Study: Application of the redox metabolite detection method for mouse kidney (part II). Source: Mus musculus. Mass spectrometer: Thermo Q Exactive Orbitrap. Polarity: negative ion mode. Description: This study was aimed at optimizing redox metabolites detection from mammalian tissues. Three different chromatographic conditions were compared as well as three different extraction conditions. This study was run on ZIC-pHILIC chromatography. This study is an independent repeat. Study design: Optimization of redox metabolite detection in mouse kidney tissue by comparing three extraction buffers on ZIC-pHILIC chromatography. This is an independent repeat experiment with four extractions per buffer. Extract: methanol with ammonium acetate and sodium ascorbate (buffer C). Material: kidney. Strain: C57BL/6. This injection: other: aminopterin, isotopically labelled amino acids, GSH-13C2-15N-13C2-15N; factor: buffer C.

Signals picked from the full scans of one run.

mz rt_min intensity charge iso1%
100.986 0.18 1.1e6 - -
143.108 0.28 9.2e5 - -
143.108 0.40 9.2e5 - -
116.929 0.50 1.5e6 - -
100.986 0.53 9.7e5 - -
94.981 0.58 7.3e6 - -
116.929 0.60 1.3e6 - -
100.986 0.68 1.1e6 - -
94.981 0.70 7.1e6 - -
143.108 0.73 8.4e5 - -
100.986 0.75 9.9e5 - -
143.108 0.85 9.6e5 - -
100.986 0.88 1.0e6 - -
143.108 0.95 9.7e5 - -
94.981 1.03 7.5e6 - -
94.981 1.10 7.5e6 - -
100.986 1.25 1.1e6 - -
143.108 1.28 1.0e6 - -
91.022 1.28 7.9e5 - -
94.981 1.33 7.5e6 - -
94.981 1.43 7.6e6 - -
143.108 1.48 9.1e5 - -
94.981 1.55 7.6e6 - -
100.986 1.55 9.9e5 - -
817.507 1.73 1.2e6 1 50
461.249 1.75 1.4e6 2 57
747.521 1.75 3.9e6 1 44
865.508 1.75 3.7e6 1 55
810.533 1.75 3.0e6 1 45
885.555 1.75 1.4e6 1 51
782.502 1.75 1.3e6 1 49
462.257 1.75 1.2e6 2 35
404.761 1.75 1.1e6 2 45
465.305 1.75 1.0e6 1 27
834.532 1.75 8.8e5 1 50
819.521 1.75 8.3e5 1 45
94.981 1.78 8.1e6 - -
325.184 1.80 2.4e6 1 28
339.200 1.80 1.3e6 - -
764.528 1.82 1.2e6 1 57
534.489 1.84 1.5e6 1 33
309.280 1.84 1.3e6 1 21
283.264 1.85 4.3e7 1 20
327.233 1.85 4.2e7 1 24
866.561 1.85 7.7e6 1 51
852.582 1.85 5.9e6 1 45
305.248 1.85 5.1e6 1 26
298.943 1.85 4.7e6 - -
329.249 1.85 3.3e6 1 25
265.148 1.85 2.5e6 1 14
311.169 1.85 2.3e6 1 24
307.264 1.85 1.7e6 1 21
342.247 1.85 1.2e6 1 23
299.259 1.85 1.1e6 - -
331.264 1.85 1.0e6 1 30
870.591 1.85 9.6e5 1 41
842.561 1.87 3.4e6 1 53
818.559 1.87 2.9e6 1 41
820.574 1.87 1.5e6 1 37
762.513 1.87 1.1e6 1 39
738.511 1.87 1.1e6 - -
766.544 1.87 1.1e6 1 53
269.248 1.89 1.3e6 1 19
329.239 1.89 1.2e6 - -
255.233 1.90 1.2e8 1 17
303.233 1.90 4.7e7 1 22
281.248 1.90 4.2e7 1 20
279.233 1.90 3.4e7 1 19
253.217 1.90 7.6e6 1 17
301.217 1.90 3.1e6 1 25
277.217 1.90 2.3e6 1 21
241.217 1.90 1.0e6 1 19
285.271 1.90 8.7e5 - -
227.202 1.92 4.1e6 - -
764.569 1.92 1.0e6 - -
374.245 1.95 3.4e6 - -
225.186 1.95 1.3e6 - -
223.170 1.95 1.1e6 1 20
761.550 1.95 1.1e6 - -
237.186 1.95 8.1e5 1 24
199.170 1.97 1.9e6 1 16
643.291 1.97 8.9e5 - -
600.324 1.99 1.1e6 1 19
794.560 1.99 8.2e5 - -
524.278 2.02 3.3e6 1 33
619.291 2.02 1.8e6 1 41
524.299 2.02 8.5e5 1 30
599.321 2.04 3.2e6 - -
143.108 2.07 1.3e6 - -
185.155 2.07 1.2e6 1 12
261.007 2.09 1.1e6 1 8
230.997 2.09 1.7e7 1 8
584.358 2.09 1.1e7 - -
201.023 2.09 5.6e6 1 7
582.343 2.09 3.5e6 1 33
500.278 2.09 1.9e6 - -
480.310 2.09 1.7e6 1 25
437.268 2.09 1.4e6 1 24
604.326 2.09 1.3e6 1 33
628.328 2.09 1.3e6 1 37
478.294 2.09 9.8e5 1 39
157.123 2.11 4.2e6 1 11
321.044 2.11 3.6e6 1 18
580.327 2.13 4.8e6 1 31
585.361 2.13 3.3e6 1 21
452.279 2.13 2.0e6 - -
556.327 2.14 2.8e7 1 27
171.139 2.14 2.6e7 1 11
409.236 2.14 3.6e6 1 22
244.155 2.14 1.3e6 1 13
435.252 2.14 9.4e5 1 32
165.041 2.16 1.4e6 - -
143.108 2.19 4.8e6 1 8
542.346 2.19 1.2e6 1 26
198.114 2.19 8.4e5 - -
763.566 2.24 2.1e6 - -
129.092 2.28 1.7e6 1 7
187.007 2.28 1.6e6 1 8
153.019 2.31 1.6e6 1 8
186.114 2.31 1.1e6 1 10
246.992 2.31 7.7e5 1 9
257.176 2.38 9.3e5 1 18
216.124 2.38 2.0e6 1 10
142.070 2.41 1.4e6 - -
186.059 2.41 1.0e6 - -
172.098 2.43 1.6e7 1 8
428.112 2.45 2.2e6 1 19
204.067 2.46 8.2e6 1 13
115.076 2.46 5.8e6 1 6
254.698 2.46 4.2e6 3 33
170.082 2.46 1.6e6 - -
206.082 2.46 1.6e6 1 11
214.109 2.46 1.4e6 1 16
394.118 2.46 1.2e6 1 21
309.102 2.46 1.1e6 1 13
229.156 2.46 1.1e6 1 12
344.036 2.46 1.0e6 2 23
236.093 2.46 9.3e5 1 12
171.103 2.46 7.7e5 - -
237.052 2.48 6.9e6 1 11
475.111 2.48 1.2e6 1 21
135.056 2.48 9.5e7 1 8
165.067 2.48 6.4e6 1 10
121.041 2.48 3.8e6 1 6
149.036 2.48 2.4e6 1 11
202.109 2.48 1.4e6 1 8
107.061 2.48 1.4e6 - -
276.165 2.48 9.0e5 2 31
172.991 2.53 7.4e6 1 6
222.026 2.60 1.4e6 - -
131.071 2.70 1.1e6 1 7
192.067 2.73 3.2e6 1 11
142.033 2.73 8.0e5 - -
186.023 2.75 7.7e5 - -
91.022 2.78 1.0e6 - -
158.082 2.80 2.4e6 1 8
246.992 2.87 4.6e6 1 10
188.986 2.87 3.9e6 1 7
204.051 2.87 3.6e6 1 9
84.009 2.87 2.2e6 - -
248.096 2.87 9.6e5 - -
297.098 2.95 1.5e6 - -
144.030 2.97 8.0e6 1 5
84.009 2.97 2.5e6 - -
178.051 3.00 7.1e6 1 10
261.055 3.02 1.4e6 - -
117.056 3.02 1.0e6 - -
185.039 3.05 2.4e6 - -
319.140 3.07 1.3e6 1 17
94.981 3.07 8.4e6 - -
121.030 3.07 2.1e6 1 7
125.036 3.12 1.3e6 1 6
362.073 3.14 1.3e6 - -
117.056 3.17 2.6e6 1 6
203.050 3.19 1.2e6 - -
121.041 3.22 9.3e6 1 6
126.056 3.24 1.4e6 1 8
129.019 3.27 1.4e6 - -
146.028 3.27 1.4e6 - -
144.067 3.29 4.3e6 1 7
199.997 3.32 1.2e6 2 19
220.029 3.34 1.8e6 - -
404.193 3.37 8.7e5 1 21
94.981 3.39 8.3e6 - -
134.047 3.39 2.5e6 1 6
248.079 3.39 1.1e6 1 10
183.066 3.42 8.0e5 1 10
204.034 3.46 1.7e6 - -
268.046 3.49 8.3e5 1 12
87.045 3.49 7.7e5 - -
135.056 3.54 1.2e6 - -
89.024 3.54 1.1e6 - -
192.034 3.61 8.8e5 1 7
143.108 3.66 9.1e5 - -
123.056 3.71 3.5e6 - -
263.107 3.71 9.0e5 - -
100.986 3.74 1.0e6 - -
305.045 3.76 1.7e6 - -
135.056 3.76 1.2e6 - -
334.061 3.81 8.8e5 1 16
94.981 3.84 9.3e6 - -
212.002 3.84 2.5e6 1 9
135.056 3.84 1.2e6 - -
129.019 3.86 7.0e6 1 6
255.062 3.86 2.3e6 - -
143.108 3.86 9.7e5 - -
153.067 3.89 9.2e6 - -
123.056 3.89 6.6e6 1 6
94.981 3.96 9.8e6 - -
183.078 3.96 7.6e5 - -
135.056 3.98 1.5e6 - -
220.029 3.98 1.3e6 - -
188.093 3.98 8.1e5 - -
103.040 4.01 5.3e6 1 5
111.020 4.03 2.4e7 1 5
190.037 4.06 7.7e5 1 9
155.046 4.08 2.2e6 1 7
75.009 4.08 1.0e6 - -
143.108 4.08 9.5e5 - -
209.032 4.08 7.7e5 1 18
189.034 4.11 1.2e7 - -
208.029 4.13 1.2e7 - -
132.013 4.16 4.1e6 1 6
117.019 4.16 1.1e6 1 6
129.031 4.18 1.4e6 - -
87.009 4.18 7.6e5 - -
89.024 4.23 1.5e6 - -
307.061 4.28 5.2e6 1 10
282.065 4.28 1.3e6 1 11
76.970 4.28 7.6e5 - -
218.103 4.31 8.9e6 1 10
117.019 4.31 1.5e6 - -
94.981 4.33 9.7e6 - -
89.024 4.33 1.6e6 - -
189.004 4.33 9.8e5 1 8
255.099 4.33 9.8e5 1 15
215.067 4.48 1.1e6 1 11
134.047 4.53 5.7e6 1 6
175.025 4.53 1.5e6 1 8
287.041 4.53 1.5e6 - -
261.055 4.55 3.9e6 1 9
100.986 4.55 1.0e6 - -
207.045 4.60 1.3e6 - -
248.023 4.60 8.1e5 1 9
166.018 4.65 1.6e6 - -
129.019 4.68 7.7e6 - -
103.040 4.68 1.6e6 - -
204.034 4.68 1.1e6 1 7
112.052 4.73 8.1e5 - -
143.108 4.78 1.1e6 - -
306.058 4.79 2.2e6 - -
103.040 4.80 3.2e6 - -
112.023 4.80 1.6e6 - -
413.084 4.84 4.7e6 - -
89.024 4.90 1.1e7 - -
265.044 4.90 2.1e6 - -
487.132 4.90 1.4e6 1 24
414.088 4.90 9.3e5 - -
111.020 4.92 3.6e7 - -
164.072 4.92 1.2e7 1 10
243.062 4.92 4.1e6 1 11
495.112 4.92 1.0e6 - -
174.099 4.92 8.6e5 - -
103.040 4.95 3.9e6 - -
135.031 4.97 5.7e6 - -
135.971 4.97 7.7e5 - -
494.109 5.02 4.6e6 - -
252.035 5.02 2.3e6 - -
89.024 5.07 1.4e8 1 3
379.101 5.09 8.3e5 1 15
250.039 5.12 5.6e7 1 8
501.085 5.12 5.3e6 - -
154.051 5.12 5.3e6 - -
232.029 5.12 1.9e6 - -
199.038 5.12 9.7e5 - -
202.018 5.12 7.9e5 - -
135.031 5.17 3.9e7 - -
89.021 5.17 1.3e6 - -
502.089 5.17 1.0e6 - -
129.019 5.22 3.9e6 - -
136.035 5.22 2.7e6 - -
342.567 5.22 1.2e6 - -
348.057 5.22 9.9e5 - -
146.046 5.22 7.9e5 - -
89.025 5.24 2.2e8 1 0
91.040 5.24 1.2e6 - -
157.013 5.29 2.9e6 - -
130.087 5.31 2.6e6 - -
293.052 5.34 2.0e6 - -
89.024 5.39 2.1e8 1 3
187.042 5.39 1.0e7 - -
147.030 5.39 5.2e6 1 7
129.019 5.39 4.7e6 - -
186.046 5.39 2.3e6 - -
245.047 5.39 1.2e6 1 9
360.072 5.39 9.2e5 - -
89.027 5.44 2.2e6 1 8
89.028 5.44 1.4e6 1 13
103.015 5.46 1.1e6 - -
89.022 5.51 1.2e6 - -
442.067 5.51 9.6e5 - -
193.072 5.58 1.9e7 1 8
130.087 5.58 1.8e7 1 7
89.028 5.58 1.0e6 - -
253.093 5.61 5.3e6 1 12
194.046 5.61 1.4e6 1 11
111.009 5.61 1.0e6 - -
89.024 5.66 1.4e8 1 2
254.015 5.83 3.1e6 - -
236.005 5.83 8.6e5 1 10
289.056 5.86 1.0e6 - -
160.062 5.88 2.8e6 1 8
111.009 5.88 1.8e6 - -
116.072 5.88 1.6e6 - -
129.039 5.88 7.7e5 - -
155.002 5.90 8.3e5 - -
535.154 5.95 2.1e6 1 24
142.999 5.95 1.5e6 - -
116.072 6.00 3.2e6 - -
365.037 6.02 5.0e6 - -
173.009 6.03 2.4e7 1 6
176.093 6.03 1.2e6 1 6
116.035 6.03 8.3e5 - -
233.030 6.05 2.2e6 1 10
99.009 6.05 1.5e6 - -
319.079 6.05 8.8e5 1 19
217.083 6.05 8.0e5 - -
267.073 6.07 5.3e7 1 11
320.063 6.07 9.9e6 1 13
396.117 6.07 1.3e6 1 17
128.035 6.08 5.0e7 1 6
135.031 6.08 3.0e7 1 5
357.090 6.08 6.6e6 1 11
302.052 6.08 5.0e6 1 14
119.035 6.08 4.2e6 1 5
142.999 6.08 3.0e6 1 6
155.010 6.08 8.4e5 - -
441.090 6.09 9.8e5 1 26
384.153 6.10 1.5e6 1 17
103.040 6.10 1.3e6 - -
137.024 6.10 9.7e5 - -
178.072 6.12 6.1e6 1 6
178.041 6.12 9.2e5 - -
116.072 6.15 6.2e6 1 5
201.113 6.15 8.1e5 1 11
130.023 6.17 1.0e6 - -
102.020 6.17 8.4e5 - -
190.036 6.20 4.3e6 1 8
347.026 6.20 3.6e6 1 14
148.044 6.20 3.5e6 1 7
111.009 6.20 2.8e6 - -
112.988 6.20 2.0e6 1 6
85.030 6.20 1.7e6 - -
99.009 6.20 1.5e6 - -
145.014 6.20 1.3e6 1 7
364.053 6.20 8.1e5 - -
175.025 6.20 7.6e5 - -
203.083 6.22 5.0e6 1 11
147.030 6.22 3.7e6 1 6
336.058 6.22 1.6e6 1 12
144.030 6.22 1.3e6 - -
307.061 6.24 9.0e5 - -
187.073 6.25 2.2e6 1 7
254.698 6.30 8.8e5 - -
124.991 6.32 4.4e6 1 3
317.019 6.32 8.9e5 1 12
101.024 6.35 2.4e6 1 6
71.014 6.35 7.7e5 - -
119.035 6.37 3.5e6 1 4
172.025 6.39 6.4e6 1 7
177.034 6.39 2.1e6 - -
100.986 6.42 9.6e5 - -
337.045 6.44 2.6e6 1 12
377.050 6.49 2.3e6 1 13
94.981 6.52 8.6e6 - -
185.022 6.57 1.1e7 1 4
101.024 6.57 1.5e6 - -
100.986 6.57 9.8e5 - -
130.023 6.59 1.4e6 1 16
391.033 6.62 2.8e6 - -
85.030 6.64 1.4e6 - -
383.047 6.67 7.1e6 - -
163.061 6.67 2.3e6 1 7
75.009 6.67 2.0e6 - -
111.009 6.69 8.7e5 - -
191.020 6.72 4.7e7 1 6
129.019 6.72 2.8e7 - -
294.994 6.72 1.1e6 - -
384.051 6.72 1.0e6 - -
99.009 6.72 9.5e5 - -
259.130 6.74 1.6e6 - -
85.030 6.77 1.3e6 - -
243.062 6.77 9.9e5 - -
115.004 6.79 1.5e6 - -
99.009 6.82 7.8e5 - -
151.026 6.86 2.9e7 1 5
135.031 6.86 2.9e6 - -
267.073 6.86 2.2e6 1 12
175.025 6.86 1.6e6 - -
116.072 6.86 1.3e6 - -
